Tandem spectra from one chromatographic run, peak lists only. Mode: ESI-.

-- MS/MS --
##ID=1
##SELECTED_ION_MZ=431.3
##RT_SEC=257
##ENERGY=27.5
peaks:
(142.4 4)|(160.1 100)|(161.1 14)|
(200.0 4)|(288.2 15)|(304.1 34)|
(305.1 4)|(319.1 3)|(358.4 4)|
(369.3 4)|(386.1 5)|(387.1 11)|
(388.3 9)|(390.3 3)|(391.2 4)|
(412.1 11)|(413.2 12)|(414.1 4)

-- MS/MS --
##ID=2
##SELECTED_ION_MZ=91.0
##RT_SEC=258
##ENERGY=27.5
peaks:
(59.0 4)|(71.0 7)|(88.9 3)|
(91.0 100)

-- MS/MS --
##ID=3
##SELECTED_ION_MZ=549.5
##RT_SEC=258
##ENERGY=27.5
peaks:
(463.4 100)|(464.4 21)|(487.4 66)|
(488.4 17)|(531.3 52)|(532.4 14)

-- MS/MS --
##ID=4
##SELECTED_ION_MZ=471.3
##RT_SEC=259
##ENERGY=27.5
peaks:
(339.1 11)|(352.4 29)|(353.4 5)|
(356.4 12)|(357.3 7)|(365.1 5)|
(396.3 100)|(397.3 25)|(409.3 40)|
(410.3 8)|(414.3 7)|(427.3 33)|
(428.4 16)|(452.1 5)|(453.2 46)|
(454.4 19)

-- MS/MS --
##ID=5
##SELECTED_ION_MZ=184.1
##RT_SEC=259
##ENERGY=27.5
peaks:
(69.0 11)|(83.0 4)|(89.0 85)|
(92.8 10)|(94.8 3)|(97.0 6)|
(101.1 11)|(109.1 7)|(119.9 5)|
(121.2 10)|(124.9 8)|(137.1 4)|
(138.9 100)|(140.1 26)|(141.0 21)|
(142.9 18)|(147.1 4)|(151.0 3)|
(153.1 5)|(155.1 9)|(156.2 5)|
(165.1 38)|(167.0 92)

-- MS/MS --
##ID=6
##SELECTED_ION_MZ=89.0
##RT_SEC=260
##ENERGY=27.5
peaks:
(88.9 100)

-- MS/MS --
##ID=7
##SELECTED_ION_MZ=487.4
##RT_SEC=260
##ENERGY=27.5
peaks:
(235.2 5)|(289.2 12)|(320.1 5)|
(336.2 7)|(345.5 12)|(360.0 5)|
(361.3 100)|(362.4 14)|(381.0 6)|
(383.2 17)|(387.2 5)|(400.1 8)|
(405.8 6)|(412.5 6)|(414.2 11)|
(441.2 6)|(442.2 15)|(443.1 21)|
(444.2 8)|(445.2 7)|(451.6 6)|
(453.6 6)|(456.2 9)|(464.4 7)|
(466.1 9)|(468.3 15)|(469.2 31)|
(470.2 11)

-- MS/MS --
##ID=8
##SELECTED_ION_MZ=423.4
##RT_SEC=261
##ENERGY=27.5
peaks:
(154.0 39)|(166.9 9)|(197.3 7)|
(201.0 11)|(245.1 6)|(285.4 15)|
(288.2 8)|(290.2 8)|(303.1 17)|
(325.1 12)|(334.1 13)|(350.4 14)|
(352.1 15)|(360.2 19)|(361.0 9)|
(373.2 6)|(378.4 24)|(379.2 11)|
(380.4 20)|(387.9 7)|(390.3 13)|
(391.4 12)|(395.3 7)|(404.0 24)|
(405.2 100)|(406.3 37)|(407.0 33)|
(409.2 12)

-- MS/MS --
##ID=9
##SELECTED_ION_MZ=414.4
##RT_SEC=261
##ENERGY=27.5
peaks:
(277.3 10)|(321.4 12)|(334.4 7)|
(338.1 4)|(339.4 46)|(340.3 6)|
(352.3 56)|(353.3 9)|(355.0 9)|
(357.1 12)|(358.4 5)|(369.2 4)|
(370.3 39)|(371.3 9)|(395.2 5)|
(396.3 100)|(397.3 36)

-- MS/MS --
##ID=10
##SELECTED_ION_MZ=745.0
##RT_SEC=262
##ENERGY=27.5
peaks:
(697.0 5)|(699.8 10)|(703.8 10)|
(729.0 5)|(734.3 4)|(735.1 100)

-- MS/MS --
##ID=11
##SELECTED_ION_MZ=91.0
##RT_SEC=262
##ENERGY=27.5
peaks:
(58.9 5)|(71.0 7)|(88.8 3)|
(91.0 100)

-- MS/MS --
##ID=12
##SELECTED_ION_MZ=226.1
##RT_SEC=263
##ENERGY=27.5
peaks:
(167.2 3)|(180.9 4)|(182.1 6)|
(184.0 100)|(185.1 7)

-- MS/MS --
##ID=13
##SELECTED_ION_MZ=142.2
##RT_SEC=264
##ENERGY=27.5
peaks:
(71.0 2)|(97.0 1)|(98.0 1)|
(98.9 2)|(101.0 3)|(111.0 2)|
(113.0 2)|(114.1 1)|(122.9 1)|
(124.1 1)|(124.9 1)|(127.1 3)|
(128.0 1)|(133.2 2)|(142.1 100)

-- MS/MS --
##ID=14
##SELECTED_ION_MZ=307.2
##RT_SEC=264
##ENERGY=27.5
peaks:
(233.2 5)|(259.1 100)|(260.4 20)|
(261.2 87)|(262.2 25)|(263.0 7)|
(279.1 9)|(289.3 6)

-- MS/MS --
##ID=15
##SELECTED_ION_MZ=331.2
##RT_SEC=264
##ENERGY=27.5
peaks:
(161.9 31)|(189.2 5)|(243.3 36)|
(244.3 4)|(251.2 3)|(253.1 6)|
(269.2 68)|(270.2 12)|(286.3 5)|
(287.2 100)|(288.3 20)|(313.3 40)|
(314.3 9)

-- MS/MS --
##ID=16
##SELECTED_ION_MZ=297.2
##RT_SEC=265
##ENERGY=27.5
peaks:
(210.2 4)|(235.2 100)|(236.3 13)|
(278.1 3)|(279.1 53)|(280.2 9)

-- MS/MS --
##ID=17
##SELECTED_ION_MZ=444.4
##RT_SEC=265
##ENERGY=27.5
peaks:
(127.9 39)|(146.0 74)|(147.0 5)|
(194.1 3)|(253.1 6)|(271.1 45)|
(272.1 8)|(314.4 22)|(315.2 48)|
(316.2 14)|(338.3 5)|(339.2 3)|
(355.3 6)|(380.3 3)|(382.3 5)|
(399.1 6)|(400.3 49)|(401.4 13)|
(407.4 3)|(425.2 16)|(426.2 100)|
(427.4 62)

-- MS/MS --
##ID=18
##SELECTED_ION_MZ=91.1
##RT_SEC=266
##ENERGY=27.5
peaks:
(59.0 3)|(70.9 7)|(89.1 4)|
(90.9 100)

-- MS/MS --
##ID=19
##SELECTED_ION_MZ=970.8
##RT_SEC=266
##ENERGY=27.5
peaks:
(944.3 5)|(947.1 4)|(948.3 8)|
(949.2 15)|(953.2 100)|(954.1 4)

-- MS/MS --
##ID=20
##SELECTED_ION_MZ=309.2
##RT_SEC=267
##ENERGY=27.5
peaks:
(247.2 100)|(248.1 13)|(265.3 3)|
(291.1 57)|(292.2 9)

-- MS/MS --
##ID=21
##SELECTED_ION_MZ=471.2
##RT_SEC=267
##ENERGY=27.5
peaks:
(154.1 19)|(209.5 6)|(269.2 6)|
(322.1 11)|(333.6 14)|(340.1 8)|
(341.4 25)|(342.3 18)|(344.0 8)|
(365.4 12)|(385.1 17)|(397.0 12)|
(399.4 10)|(408.4 17)|(409.3 7)|
(411.1 11)|(412.5 7)|(414.2 10)|
(425.2 20)|(426.1 21)|(427.3 54)|
(428.3 10)|(438.8 20)|(440.0 9)|
(452.2 65)|(453.2 100)|(454.2 17)|
(470.9 9)

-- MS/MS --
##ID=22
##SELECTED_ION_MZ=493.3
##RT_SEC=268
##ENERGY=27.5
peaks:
(315.1 4)|(373.3 16)|(449.3 5)|
(450.4 3)|(475.2 100)|(476.3 28)|
(493.1 7)

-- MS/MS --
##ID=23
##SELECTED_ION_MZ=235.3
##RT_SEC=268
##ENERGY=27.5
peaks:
(78.8 82)|(135.8 4)|(147.1 8)|
(149.0 5)|(154.0 7)|(164.5 6)|
(172.3 10)|(178.1 10)|(179.2 4)|
(190.2 33)|(191.1 30)|(192.6 3)|
(194.8 5)|(203.3 20)|(204.3 14)|
(209.2 4)|(216.3 7)|(217.2 15)|
(220.2 100)

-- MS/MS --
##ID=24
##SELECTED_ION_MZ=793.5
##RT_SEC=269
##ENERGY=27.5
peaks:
(323.3 23)|(435.2 4)|(453.2 100)|
(454.3 15)|(532.5 4)|(559.3 3)|
(566.4 50)|(567.5 24)|(646.5 53)|
(647.5 14)|(663.3 74)|(664.6 20)|
(673.8 4)|(680.5 4)|(751.6 6)|
(760.6 5)|(771.3 6)|(775.4 16)|
(776.4 31)|(777.5 5)|(778.6 7)

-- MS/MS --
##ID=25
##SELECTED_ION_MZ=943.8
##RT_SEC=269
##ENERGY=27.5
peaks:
(492.4 8)|(509.2 5)|(618.5 32)|
(619.5 14)|(620.4 100)|(621.4 33)|
(638.2 10)|(738.6 8)|(739.7 17)|
(740.5 5)|(761.2 23)|(762.3 7)|
(839.5 10)|(848.6 21)|(849.6 11)|
(850.4 5)|(851.3 5)|(870.4 17)|
(871.1 41)|(880.7 10)|(882.5 5)|
(889.5 5)|(907.6 12)|(912.8 6)|
(925.3 6)|(927.3 5)|(930.5 8)|
(934.6 11)

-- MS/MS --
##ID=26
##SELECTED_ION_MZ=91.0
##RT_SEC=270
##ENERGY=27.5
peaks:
(59.0 6)|(70.9 5)|(88.9 4)|
(90.9 100)

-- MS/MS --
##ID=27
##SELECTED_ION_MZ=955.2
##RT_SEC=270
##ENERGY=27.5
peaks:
(618.6 5)|(642.4 5)|(772.9 3)|
(890.0 3)|(909.5 7)|(922.5 5)|
(923.4 8)|(925.6 4)|(926.7 5)|
(928.8 25)|(931.5 10)|(932.4 7)|
(933.8 18)|(937.3 100)|(937.9 42)

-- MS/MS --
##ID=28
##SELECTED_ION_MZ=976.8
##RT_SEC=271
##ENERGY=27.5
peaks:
(491.9 22)|(515.5 10)|(551.2 10)|
(586.3 11)|(595.2 10)|(618.5 14)|
(638.9 10)|(641.3 14)|(708.6 18)|
(782.3 9)|(810.1 41)|(829.5 31)|
(839.2 13)|(845.3 12)|(878.2 10)|
(886.3 10)|(887.2 20)|(893.2 11)|
(895.9 18)|(914.9 15)|(917.4 35)|
(932.2 100)|(933.7 32)|(934.4 12)|
(944.8 30)|(958.8 10)|(959.5 11)|
(960.5 35)

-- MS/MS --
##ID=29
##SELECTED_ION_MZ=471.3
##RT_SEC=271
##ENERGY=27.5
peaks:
(162.0 9)|(163.1 4)|(195.2 9)|
(335.1 4)|(343.5 9)|(348.4 3)|
(360.4 5)|(395.7 5)|(402.1 9)|
(409.2 4)|(426.5 7)|(427.4 9)|
(428.4 6)|(444.4 6)|(448.2 4)|
(451.9 5)|(453.2 100)|(454.3 22)

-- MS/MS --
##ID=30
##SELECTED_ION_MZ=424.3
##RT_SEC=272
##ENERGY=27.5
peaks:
(128.0 20)|(295.2 53)|(296.3 12)|
(380.3 21)|(381.2 6)|(406.2 100)|
(407.2 32)

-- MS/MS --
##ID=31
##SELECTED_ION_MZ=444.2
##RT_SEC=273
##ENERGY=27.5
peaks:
(128.0 29)|(146.1 52)|(181.1 5)|
(225.0 10)|(254.1 5)|(271.1 22)|
(314.3 34)|(315.3 26)|(316.1 4)|
(382.4 11)|(383.4 3)|(399.3 4)|
(400.3 70)|(401.4 28)|(425.4 7)|
(426.2 100)|(427.3 23)

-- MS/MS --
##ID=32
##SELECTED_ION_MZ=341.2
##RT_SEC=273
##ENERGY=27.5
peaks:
(223.1 100)|(241.2 4)|(267.1 3)|
(297.1 13)|(298.3 15)|(322.2 5)|
(323.3 4)

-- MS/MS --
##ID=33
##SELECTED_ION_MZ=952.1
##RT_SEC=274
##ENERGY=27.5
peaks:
(929.5 24)|(930.2 100)|(936.2 4)

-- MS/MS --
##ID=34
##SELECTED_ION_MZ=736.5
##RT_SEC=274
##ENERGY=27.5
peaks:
(282.2 3)|(378.3 37)|(379.3 3)|
(396.2 100)|(397.2 21)|(453.3 78)|
(454.4 21)|(464.4 3)|(492.3 3)|
(509.3 3)|(566.4 11)|(567.4 5)|
(605.5 3)|(623.4 14)|(692.7 3)|
(694.6 8)|(718.4 15)|(719.5 9)|
(724.5 5)

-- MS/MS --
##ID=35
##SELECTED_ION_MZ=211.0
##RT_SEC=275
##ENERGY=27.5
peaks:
(154.0 100)|(167.1 46)

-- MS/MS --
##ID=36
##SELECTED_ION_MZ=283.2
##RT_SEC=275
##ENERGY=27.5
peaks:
(113.0 6)|(121.1 12)|(129.1 42)|
(131.0 5)|(153.1 74)|(165.0 8)|
(167.1 5)|(169.1 4)|(176.1 5)|
(183.2 34)|(195.2 5)|(203.2 10)|
(208.3 21)|(209.1 5)|(211.2 5)|
(219.2 6)|(220.3 4)|(225.6 4)|
(238.1 8)|(239.2 86)|(240.4 19)|
(243.0 17)|(246.0 5)|(247.1 6)|
(252.1 7)|(264.1 7)|(265.1 100)|
(266.2 9)

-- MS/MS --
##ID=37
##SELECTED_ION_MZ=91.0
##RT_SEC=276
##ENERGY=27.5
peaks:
(59.0 5)|(70.8 7)|(89.0 4)|
(91.0 100)

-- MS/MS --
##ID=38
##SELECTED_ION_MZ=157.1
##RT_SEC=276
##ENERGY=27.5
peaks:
(113.0 1)|(157.0 100)

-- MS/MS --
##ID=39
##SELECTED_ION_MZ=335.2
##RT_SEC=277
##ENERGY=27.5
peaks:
(187.1 11)|(217.2 4)|(231.0 3)|
(241.1 4)|(255.3 3)|(257.2 6)|
(273.1 13)|(275.2 21)|(288.5 4)|
(290.3 5)|(291.1 9)|(294.9 100)|
(295.9 5)|(306.1 5)|(307.3 4)|
(316.3 9)|(317.2 16)|(318.4 7)

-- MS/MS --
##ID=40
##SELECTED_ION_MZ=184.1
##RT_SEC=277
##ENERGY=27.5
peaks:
(57.0 7)|(69.2 5)|(89.0 95)|
(91.1 4)|(95.0 15)|(97.0 8)|
(101.8 6)|(108.8 7)|(112.9 6)|
(121.1 4)|(123.0 11)|(126.1 3)|
(135.2 5)|(139.0 100)|(140.0 16)|
(141.0 27)|(143.0 6)|(149.2 8)|
(152.2 3)|(153.1 20)|(153.9 3)|
(154.9 19)|(165.0 69)|(166.0 11)|
(167.2 14)|(184.4 8)

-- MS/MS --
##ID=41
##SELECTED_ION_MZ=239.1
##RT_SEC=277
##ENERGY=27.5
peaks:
(82.8 3)|(129.0 72)|(137.1 3)|
(155.1 4)|(195.2 12)|(221.1 100)|
(223.1 4)

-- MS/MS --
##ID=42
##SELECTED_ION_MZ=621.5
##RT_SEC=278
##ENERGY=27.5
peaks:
(535.5 100)|(536.4 31)|(559.4 69)|
(560.5 22)|(577.3 5)|(603.4 47)|
(604.5 12)

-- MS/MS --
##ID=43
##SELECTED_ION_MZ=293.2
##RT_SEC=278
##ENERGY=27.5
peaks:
(221.2 24)|(236.1 100)

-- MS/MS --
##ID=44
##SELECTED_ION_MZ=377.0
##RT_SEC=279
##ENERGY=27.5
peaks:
(293.1 4)|(314.9 100)|(358.8 10)

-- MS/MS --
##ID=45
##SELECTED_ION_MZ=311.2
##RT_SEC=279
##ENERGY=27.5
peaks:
(249.2 100)|(250.2 13)|(293.2 43)|
(294.2 7)

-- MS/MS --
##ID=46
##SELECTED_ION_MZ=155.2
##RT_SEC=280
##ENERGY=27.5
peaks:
(71.0 1)|(99.0 1)|(110.1 1)|
(110.9 5)|(113.0 1)|(124.9 1)|
(126.1 1)|(127.0 6)|(136.8 3)|
(140.9 1)|(147.2 2)|(155.2 100)

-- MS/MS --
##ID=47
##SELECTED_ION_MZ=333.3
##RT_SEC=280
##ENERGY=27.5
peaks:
(203.1 4)|(205.1 10)|(217.2 4)|
(231.2 3)|(259.2 3)|(283.3 6)|
(285.2 59)|(286.3 12)|(287.2 100)|
(288.2 20)|(315.2 6)

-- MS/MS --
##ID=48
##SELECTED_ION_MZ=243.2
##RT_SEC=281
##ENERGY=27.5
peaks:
(125.0 100)|(169.0 23)

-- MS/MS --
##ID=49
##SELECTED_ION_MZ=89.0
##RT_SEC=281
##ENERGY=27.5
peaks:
(87.9 3)|(88.9 100)

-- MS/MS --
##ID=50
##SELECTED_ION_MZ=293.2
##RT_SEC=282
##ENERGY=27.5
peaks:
(193.2 45)|(194.2 3)|(221.1 39)|
(236.0 100)|(249.1 49)|(250.1 4)|
(264.3 3)

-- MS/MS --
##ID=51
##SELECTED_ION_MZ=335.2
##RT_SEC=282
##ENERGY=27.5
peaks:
(271.2 5)|(273.2 100)|(274.2 15)|
(290.5 3)|(291.2 20)|(292.3 5)|
(295.0 11)|(299.2 5)|(317.2 72)|
(318.2 13)

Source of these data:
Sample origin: Rattus norvegicus
Mass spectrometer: Thermo Q Exactive Orbitrap
Study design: Study of cerebral metabolite pools in rat brain after acute cocaine injection and after withdrawal following repeated cocaine, compared with controls.
Method: negative mode, reversed phase C18-PFP
Material: brain tissue
This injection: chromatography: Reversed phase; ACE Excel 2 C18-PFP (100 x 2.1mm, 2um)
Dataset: Cocaine administration and withdrawal
Accession: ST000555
